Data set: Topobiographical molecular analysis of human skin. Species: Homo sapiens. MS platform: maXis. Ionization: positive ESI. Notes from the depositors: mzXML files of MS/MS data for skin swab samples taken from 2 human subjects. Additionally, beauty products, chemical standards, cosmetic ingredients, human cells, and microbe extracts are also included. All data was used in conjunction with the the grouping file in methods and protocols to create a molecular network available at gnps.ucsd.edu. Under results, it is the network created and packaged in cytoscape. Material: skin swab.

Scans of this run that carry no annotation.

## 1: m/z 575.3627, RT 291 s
large (>25%): 227.129	261.108	337.104	365.136	415.229	557.302
medium (5-25%): 199.091	217.103	245.150	335.217	338.107	366.143	539.275	573.349

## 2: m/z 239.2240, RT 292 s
large (>25%): 105.033	163.077	211.203
medium (5-25%): 95.083	97.103	109.102	123.117	124.090	131.967	164.079	170.076	186.089	203.179	214.042

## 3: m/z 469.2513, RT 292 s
large (>25%): 105.069	147.115	261.107	262.106	263.176	281.064	348.137	409.182	435.278	453.279
medium (5-25%): 97.099	245.156	281.171	331.227

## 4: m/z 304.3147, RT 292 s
large (>25%): 113.062	117.095	125.095	140.890	145.122	207.178	251.129	256.263	257.266	268.258	277.079	286.271	288.165	302.117

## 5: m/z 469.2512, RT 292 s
large (>25%): 97.065	101.097	147.117	207.135	229.101	233.073	235.061	261.107	380.688	407.283	409.177	410.190	455.283	466.281

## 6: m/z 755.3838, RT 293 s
large (>25%): 129.067	131.089	145.100	233.137	253.156	255.165	335.149	365.136	373.208	399.234	442.269	455.209	507.313	695.293

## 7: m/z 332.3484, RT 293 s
large (>25%): 149.060
medium (5-25%): 105.034	109.066	109.103	131.082	141.076	150.062	155.105	205.080	231.097	232.147	269.253	277.258	295.284

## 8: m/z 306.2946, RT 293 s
large (>25%): 304.286
medium (5-25%): 109.100	111.084	113.055	122.079	125.095	145.123	194.085	220.100	237.105	248.085	256.262	289.236	298.164

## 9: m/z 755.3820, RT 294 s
large (>25%): 91.055	117.078	147.076	195.115	200.114	210.067	211.129	223.065	337.110	395.175	420.171	473.218	687.698	753.413

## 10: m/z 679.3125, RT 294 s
large (>25%): 337.105	365.136
medium (5-25%): 133.084	233.136	338.106	366.137	367.133	377.082	378.217	677.415
small (<5%): 109.062	217.157	292.848	555.722

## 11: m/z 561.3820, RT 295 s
large (>25%): 111.079	125.095	213.116	227.126	355.211	373.224	387.239	401.218	415.232	525.306	543.316	544.325
medium (5-25%): 526.308	559.317

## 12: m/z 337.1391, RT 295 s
large (>25%): 191.028	241.083	274.958	295.086	318.155	335.219
medium (5-25%): 125.097	147.112	151.093	153.094	203.109	239.093	277.139	305.697

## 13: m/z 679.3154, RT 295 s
large (>25%): 337.105	365.135	366.141
medium (5-25%): 109.071	133.093	163.074	167.041	338.111	367.133	393.759	427.144	559.690	677.360
small (<5%): 143.012

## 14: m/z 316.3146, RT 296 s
large (>25%): 105.034	149.060	150.064	280.262	298.272
medium (5-25%): 125.096	191.036	197.124	222.232	245.228	250.252	254.246	262.258	299.279

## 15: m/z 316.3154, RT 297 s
large (>25%): 105.033	149.060
medium (5-25%): 109.102	133.103	150.061	189.112	193.202	205.114	280.149	280.261	286.157	298.274	301.040	311.063

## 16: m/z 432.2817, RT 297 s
large (>25%): 119.085	415.212
medium (5-25%): 107.085	120.090	147.067	151.074	261.113	268.242	271.131	281.139	282.059	282.139	375.161	416.215

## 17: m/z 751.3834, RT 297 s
large (>25%): 437.194	438.200
medium (5-25%): 131.086	153.094	155.088	253.155	313.171	395.185	433.225	439.195	554.266	613.286	614.283	748.953

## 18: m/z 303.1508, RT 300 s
large (>25%): 109.104	113.058	129.023	135.818	161.128	164.081	204.147	218.060	247.165	255.111	287.150	287.196	301.142	301.178

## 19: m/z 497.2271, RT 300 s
large (>25%): 261.112	335.183	337.111	463.308
medium (5-25%): 121.039	121.107	151.120	193.053	289.182	326.267	441.379	452.213	459.310	481.324

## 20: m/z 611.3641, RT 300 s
large (>25%): 193.073	201.122	213.114	227.134	254.147	362.167	364.714	383.134	384.266	443.181	466.286	564.314	609.310	609.359

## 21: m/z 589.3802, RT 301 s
large (>25%): 213.110	227.128	397.219	401.214	415.229	553.297	571.312	572.318
medium (5-25%): 97.102	157.087	383.207	402.217	416.241	554.302

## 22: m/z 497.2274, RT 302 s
large (>25%): 261.110
medium (5-25%): 117.095	132.079	149.061	153.094	185.079	239.102	242.155	257.087	337.106	438.972	465.272	478.286	487.721

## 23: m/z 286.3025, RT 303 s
large (>25%): 268.264	269.265
medium (5-25%): 135.123	137.060	142.122	149.130	153.027	217.188	233.193	233.222	238.250	252.236	270.264	271.125

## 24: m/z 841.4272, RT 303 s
large (>25%): 113.066	117.072	131.084	154.072	166.076	168.098	212.115	221.134	250.093	339.204	340.188	421.197	482.225	839.498

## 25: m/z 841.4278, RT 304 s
large (>25%): 91.053	119.085	147.082	167.084	221.130	222.145	279.172	337.105	361.179	365.138	421.199	521.268	662.270	839.305

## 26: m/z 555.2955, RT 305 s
large (>25%): 117.071	119.089	125.095	131.084	133.088	135.080	147.112	173.130	276.166	314.238	418.212	455.266	495.219	501.330

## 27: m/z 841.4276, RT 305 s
large (>25%): 91.054	123.086	129.068	131.090	137.095	173.095	183.118	294.849	421.193	478.192	481.210	507.317	520.260	823.511

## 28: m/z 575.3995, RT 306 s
large (>25%): 227.128	261.108	337.105	369.227	387.238	415.232	539.323	557.333
medium (5-25%): 107.085	245.139	338.104	388.239	397.221	558.337

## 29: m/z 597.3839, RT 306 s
large (>25%): 236.059	337.098	457.198	595.345
medium (5-25%): 107.085	165.096	231.120	243.171	269.100	315.207	356.142	429.223	435.920	563.390

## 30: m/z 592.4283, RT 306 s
large (>25%): 227.128	369.232	387.236	415.237	539.318	557.333	575.344
medium (5-25%): 109.100	125.096	245.138	388.240	416.232	455.275	537.325
